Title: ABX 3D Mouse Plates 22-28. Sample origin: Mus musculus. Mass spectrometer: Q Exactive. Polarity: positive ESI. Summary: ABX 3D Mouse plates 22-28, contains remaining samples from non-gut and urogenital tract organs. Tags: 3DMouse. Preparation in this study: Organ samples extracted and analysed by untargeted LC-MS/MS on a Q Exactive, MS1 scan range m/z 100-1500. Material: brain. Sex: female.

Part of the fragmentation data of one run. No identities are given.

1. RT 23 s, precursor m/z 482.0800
BEGIN PEAKS
m/z 188.0228 intensiteit 100
m/z 306.0501 intensiteit 82
m/z 193.0031 intensiteit 36
m/z 350.0416 intensiteit 29
m/z 206.0330 intensiteit 20
m/z 170.0124 intensiteit 12
m/z 247.0131 intensiteit 12
m/z 260.0458 intensiteit 9
m/z 246.0299 intensiteit 8
m/z 235.0142 intensiteit 8
m/z 272.0457 intensiteit 8
m/z 265.0251 intensiteit 7
m/z 211.0140 intensiteit 6
m/z 459.7940 intensiteit 5
m/z 238.1723 intensiteit 5
m/z 53.8919 intensiteit 4
END PEAKS

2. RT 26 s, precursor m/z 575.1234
BEGIN PEAKS
m/z 174.0383 intensiteit 100
m/z 307.0433 intensiteit 94
m/z 306.0801 intensiteit 56
m/z 159.0280 intensiteit 48
m/z 175.0012 intensiteit 16
m/z 307.0714 intensiteit 11
m/z 175.0423 intensiteit 10
m/z 175.0231 intensiteit 10
m/z 444.9443 intensiteit 8
m/z 73.0605 intensiteit 7
m/z 84.9181 intensiteit 6
END PEAKS

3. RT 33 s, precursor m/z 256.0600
BEGIN PEAKS
m/z 149.0057 intensiteit 100
m/z 167.0159 intensiteit 88
m/z 152.0707 intensiteit 20
m/z 84.9598 intensiteit 12
m/z 256.0631 intensiteit 12
m/z 140.0679 intensiteit 12
m/z 232.9274 intensiteit 12
m/z 151.0626 intensiteit 8
m/z 132.0114 intensiteit 8
m/z 204.9320 intensiteit 6
m/z 170.0930 intensiteit 6
m/z 150.0075 intensiteit 6
m/z 135.0444 intensiteit 5
m/z 76.0216 intensiteit 5
m/z 200.1002 intensiteit 5
m/z 173.1080 intensiteit 5
m/z 71.0425 intensiteit 4
END PEAKS

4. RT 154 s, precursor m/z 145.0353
BEGIN PEAKS
m/z 122.0191 intensiteit 100
m/z 121.9661 intensiteit 14
m/z 84.9597 intensiteit 13
m/z 97.0076 intensiteit 5
m/z 104.0086 intensiteit 4
END PEAKS

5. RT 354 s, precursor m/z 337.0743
BEGIN PEAKS
m/z 337.0739 intensiteit 100
m/z 231.9318 intensiteit 6
m/z 146.0084 intensiteit 4
END PEAKS

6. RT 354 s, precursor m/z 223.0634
BEGIN PEAKS
m/z 84.9599 intensiteit 100
m/z 199.9967 intensiteit 88
m/z 176.9811 intensiteit 60
m/z 223.0640 intensiteit 35
m/z 141.9583 intensiteit 29
m/z 155.9748 intensiteit 27
m/z 58.0656 intensiteit 27
m/z 110.0219 intensiteit 18
m/z 102.9852 intensiteit 18
m/z 170.9343 intensiteit 17
m/z 120.1578 intensiteit 16
END PEAKS

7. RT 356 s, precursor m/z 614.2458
BEGIN PEAKS
m/z 509.2032 intensiteit 100
m/z 124.9375 intensiteit 68
m/z 527.2137 intensiteit 44
m/z 216.9859 intensiteit 37
m/z 234.9961 intensiteit 36
m/z 214.9893 intensiteit 30
m/z 510.2081 intensiteit 12
m/z 93.0698 intensiteit 9
m/z 384.1290 intensiteit 8
m/z 538.1937 intensiteit 8
m/z 551.1309 intensiteit 8
m/z 503.4810 intensiteit 8
m/z 195.9617 intensiteit 7
m/z 195.0357 intensiteit 7
m/z 67.8941 intensiteit 5
m/z 57.0472 intensiteit 5
END PEAKS

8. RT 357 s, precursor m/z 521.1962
BEGIN PEAKS
m/z 184.0731 intensiteit 100
m/z 367.1935 intensiteit 85
m/z 503.1875 intensiteit 74
m/z 154.9420 intensiteit 27
m/z 210.9677 intensiteit 25
m/z 228.9786 intensiteit 18
m/z 521.1948 intensiteit 15
m/z 368.1977 intensiteit 15
m/z 172.9522 intensiteit 9
m/z 136.9306 intensiteit 8
m/z 504.1921 intensiteit 6
m/z 86.0964 intensiteit 6
m/z 185.0775 intensiteit 5
m/z 211.0667 intensiteit 5
m/z 225.1975 intensiteit 4
END PEAKS

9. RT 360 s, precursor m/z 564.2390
BEGIN PEAKS
m/z 503.1869 intensiteit 100
m/z 367.1939 intensiteit 41
m/z 210.9677 intensiteit 19
m/z 154.9417 intensiteit 16
m/z 228.9791 intensiteit 15
m/z 504.1881 intensiteit 14
m/z 172.9524 intensiteit 13
m/z 136.9310 intensiteit 7
m/z 333.0770 intensiteit 6
END PEAKS

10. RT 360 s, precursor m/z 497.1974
BEGIN PEAKS
m/z 479.1855 intensiteit 100
m/z 343.1946 intensiteit 68
m/z 210.9674 intensiteit 35
m/z 184.0732 intensiteit 33
m/z 228.9779 intensiteit 28
m/z 172.9521 intensiteit 24
m/z 154.9415 intensiteit 23
m/z 497.1954 intensiteit 19
m/z 104.1069 intensiteit 11
m/z 136.9313 intensiteit 9
m/z 344.1960 intensiteit 8
m/z 190.9619 intensiteit 7
m/z 245.2463 intensiteit 6
m/z 150.9806 intensiteit 5
m/z 225.9093 intensiteit 5
m/z 123.9625 intensiteit 5
m/z 165.1260 intensiteit 4
END PEAKS

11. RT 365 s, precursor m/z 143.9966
BEGIN PEAKS
m/z 122.0191 intensiteit 100
m/z 84.9598 intensiteit 86
m/z 121.9660 intensiteit 69
m/z 120.0236 intensiteit 15
m/z 102.9702 intensiteit 14
m/z 79.0180 intensiteit 12
m/z 62.9294 intensiteit 11
m/z 97.0074 intensiteit 10
m/z 103.9558 intensiteit 9
m/z 120.9647 intensiteit 9
m/z 116.9719 intensiteit 7
m/z 88.0232 intensiteit 4
END PEAKS

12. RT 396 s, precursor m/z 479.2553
BEGIN PEAKS
m/z 169.0261 intensiteit 100
m/z 112.9997 intensiteit 39
m/z 311.2361 intensiteit 23
m/z 293.2265 intensiteit 18
m/z 213.1640 intensiteit 5
m/z 269.2277 intensiteit 5
m/z 159.1168 intensiteit 5
END PEAKS

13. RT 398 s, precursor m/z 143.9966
BEGIN PEAKS
m/z 121.9660 intensiteit 100
m/z 84.9597 intensiteit 74
m/z 122.0191 intensiteit 55
m/z 79.0180 intensiteit 18
m/z 62.9294 intensiteit 15
m/z 120.9648 intensiteit 13
m/z 102.9702 intensiteit 12
m/z 103.9555 intensiteit 10
m/z 120.0235 intensiteit 7
m/z 116.9717 intensiteit 7
m/z 88.0231 intensiteit 6
END PEAKS

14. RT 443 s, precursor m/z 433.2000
BEGIN PEAKS
m/z 359.1667 intensiteit 100
m/z 169.0259 intensiteit 49
m/z 112.9997 intensiteit 28
m/z 72.9372 intensiteit 17
m/z 360.1703 intensiteit 14
m/z 178.9781 intensiteit 11
m/z 357.1511 intensiteit 9
m/z 192.9939 intensiteit 6
m/z 415.1922 intensiteit 6
m/z 90.9476 intensiteit 5
m/z 128.9631 intensiteit 5
END PEAKS

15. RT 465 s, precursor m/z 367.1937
BEGIN PEAKS
m/z 367.1942 intensiteit 100
m/z 56.9652 intensiteit 12
m/z 209.0490 intensiteit 3
m/z 123.0114 intensiteit 2
m/z 105.0013 intensiteit 1
m/z 98.9749 intensiteit 1
m/z 71.9519 intensiteit 1
m/z 197.0473 intensiteit 1
m/z 249.0804 intensiteit 1
m/z 193.0380 intensiteit 1
m/z 137.0273 intensiteit 1
END PEAKS

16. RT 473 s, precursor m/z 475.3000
BEGIN PEAKS
m/z 363.1719 intensiteit 100
m/z 251.0466 intensiteit 95
m/z 307.1086 intensiteit 76
m/z 57.0704 intensiteit 38
m/z 134.9814 intensiteit 23
m/z 364.1759 intensiteit 13
m/z 90.9765 intensiteit 10
m/z 419.2361 intensiteit 7
m/z 303.7189 intensiteit 6
m/z 328.3526 intensiteit 6
m/z 418.4856 intensiteit 5
m/z 114.0783 intensiteit 5
m/z 64.0043 intensiteit 5
END PEAKS

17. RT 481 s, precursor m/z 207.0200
BEGIN PEAKS
m/z 115.9639 intensiteit 100
m/z 133.9745 intensiteit 27
m/z 184.0009 intensiteit 12
m/z 165.1135 intensiteit 8
m/z 84.9595 intensiteit 7
m/z 165.9910 intensiteit 5
END PEAKS

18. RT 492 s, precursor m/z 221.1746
BEGIN PEAKS
m/z 156.9693 intensiteit 100
m/z 138.9588 intensiteit 45
m/z 113.9634 intensiteit 11
m/z 90.9764 intensiteit 7
m/z 84.9599 intensiteit 5
m/z 83.9759 intensiteit 5
END PEAKS

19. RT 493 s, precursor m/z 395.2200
BEGIN PEAKS
m/z 331.1771 intensiteit 100
m/z 189.0051 intensiteit 61
m/z 173.0106 intensiteit 61
m/z 349.1880 intensiteit 54
m/z 313.1666 intensiteit 54
m/z 174.9895 intensiteit 50
m/z 177.0055 intensiteit 38
m/z 158.9946 intensiteit 37
m/z 116.9716 intensiteit 25
m/z 187.0263 intensiteit 22
m/z 116.9844 intensiteit 22
m/z 170.9947 intensiteit 21
m/z 130.9998 intensiteit 21
m/z 145.0154 intensiteit 21
m/z 185.0106 intensiteit 20
m/z 209.0833 intensiteit 17
m/z 181.0518 intensiteit 17
m/z 203.0207 intensiteit 17
m/z 195.0676 intensiteit 16
m/z 199.0254 intensiteit 15
m/z 143.0000 intensiteit 15
m/z 167.0363 intensiteit 8
m/z 330.1793 intensiteit 7
m/z 191.0206 intensiteit 7
m/z 153.0207 intensiteit 7
m/z 171.0319 intensiteit 6
m/z 157.0161 intensiteit 6
m/z 159.0318 intensiteit 6
END PEAKS

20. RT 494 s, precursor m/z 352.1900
BEGIN PEAKS
m/z 329.1774 intensiteit 100
m/z 309.1486 intensiteit 51
m/z 307.1347 intensiteit 48
m/z 347.1870 intensiteit 46
m/z 311.1655 intensiteit 16
m/z 327.1599 intensiteit 14
m/z 330.1797 intensiteit 10
m/z 325.1464 intensiteit 9
m/z 132.0516 intensiteit 7
m/z 53.9014 intensiteit 7
m/z 107.0778 intensiteit 7
m/z 94.0778 intensiteit 6
m/z 60.9784 intensiteit 6
END PEAKS

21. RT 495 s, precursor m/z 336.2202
BEGIN PEAKS
m/z 313.2048 intensiteit 100
m/z 331.2169 intensiteit 45
m/z 295.1937 intensiteit 27
m/z 95.0858 intensiteit 8
m/z 314.2072 intensiteit 8
m/z 218.8693 intensiteit 7
m/z 109.1000 intensiteit 6
m/z 300.1461 intensiteit 6
m/z 55.9161 intensiteit 6
m/z 143.9405 intensiteit 5
m/z 56.9652 intensiteit 5
m/z 59.9067 intensiteit 5
END PEAKS

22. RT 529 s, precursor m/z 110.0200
BEGIN PEAKS
m/z 87.0040 intensiteit 100
m/z 88.0041 intensiteit 32
m/z 77.9988 intensiteit 15
m/z 97.0094 intensiteit 13
m/z 96.0092 intensiteit 7
m/z 69.0449 intensiteit 5
END PEAKS

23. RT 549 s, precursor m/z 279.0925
BEGIN PEAKS
m/z 279.0928 intensiteit 100
m/z 219.0564 intensiteit 19
m/z 149.0233 intensiteit 12
m/z 190.1326 intensiteit 9
END PEAKS

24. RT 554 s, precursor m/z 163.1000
BEGIN PEAKS
m/z 113.9636 intensiteit 100
m/z 163.0977 intensiteit 92
m/z 131.9740 intensiteit 38
m/z 72.9373 intensiteit 29
m/z 90.9476 intensiteit 12
m/z 105.0333 intensiteit 9
m/z 122.0711 intensiteit 6
END PEAKS

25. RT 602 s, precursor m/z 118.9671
BEGIN PEAKS
m/z 76.9332 intensiteit 100
m/z 59.0734 intensiteit 59
m/z 118.9671 intensiteit 27
m/z 90.0950 intensiteit 23
m/z 61.9283 intensiteit 23
END PEAKS

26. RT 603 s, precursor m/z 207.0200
BEGIN PEAKS
m/z 115.9639 intensiteit 100
m/z 133.9745 intensiteit 27
m/z 184.0012 intensiteit 14
m/z 165.9906 intensiteit 11
m/z 165.1134 intensiteit 4
END PEAKS

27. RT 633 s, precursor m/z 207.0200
BEGIN PEAKS
m/z 115.9639 intensiteit 100
m/z 133.9744 intensiteit 29
m/z 184.0017 intensiteit 15
m/z 165.9908 intensiteit 12
m/z 156.9904 intensiteit 5
END PEAKS

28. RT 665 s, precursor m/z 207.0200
BEGIN PEAKS
m/z 115.9639 intensiteit 100
m/z 133.9745 intensiteit 36
m/z 184.0014 intensiteit 13
m/z 165.9911 intensiteit 8
m/z 165.1130 intensiteit 5
END PEAKS

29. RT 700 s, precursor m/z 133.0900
BEGIN PEAKS
m/z 89.0597 intensiteit 100
m/z 64.9276 intensiteit 62
m/z 123.9644 intensiteit 55
m/z 89.0020 intensiteit 46
m/z 98.0071 intensiteit 11
m/z 90.0007 intensiteit 7
m/z 117.9592 intensiteit 6
m/z 118.9669 intensiteit 6
m/z 59.9305 intensiteit 5
m/z 127.1679 intensiteit 5
END PEAKS

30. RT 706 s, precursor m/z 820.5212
BEGIN PEAKS
m/z 167.9794 intensiteit 100
m/z 124.9373 intensiteit 55
m/z 185.9893 intensiteit 22
m/z 184.0732 intensiteit 20
m/z 142.9477 intensiteit 12
m/z 226.9508 intensiteit 11
m/z 226.0224 intensiteit 5
m/z 90.9766 intensiteit 4
END PEAKS

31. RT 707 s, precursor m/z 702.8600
BEGIN PEAKS
m/z 226.9514 intensiteit 100
m/z 158.9640 intensiteit 61
m/z 90.9766 intensiteit 55
m/z 184.0733 intensiteit 25
m/z 362.9264 intensiteit 12
m/z 294.9383 intensiteit 5
END PEAKS

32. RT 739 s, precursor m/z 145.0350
BEGIN PEAKS
m/z 122.0191 intensiteit 100
m/z 121.9660 intensiteit 45
m/z 84.9596 intensiteit 10
m/z 97.0076 intensiteit 7
m/z 62.9293 intensiteit 6
END PEAKS
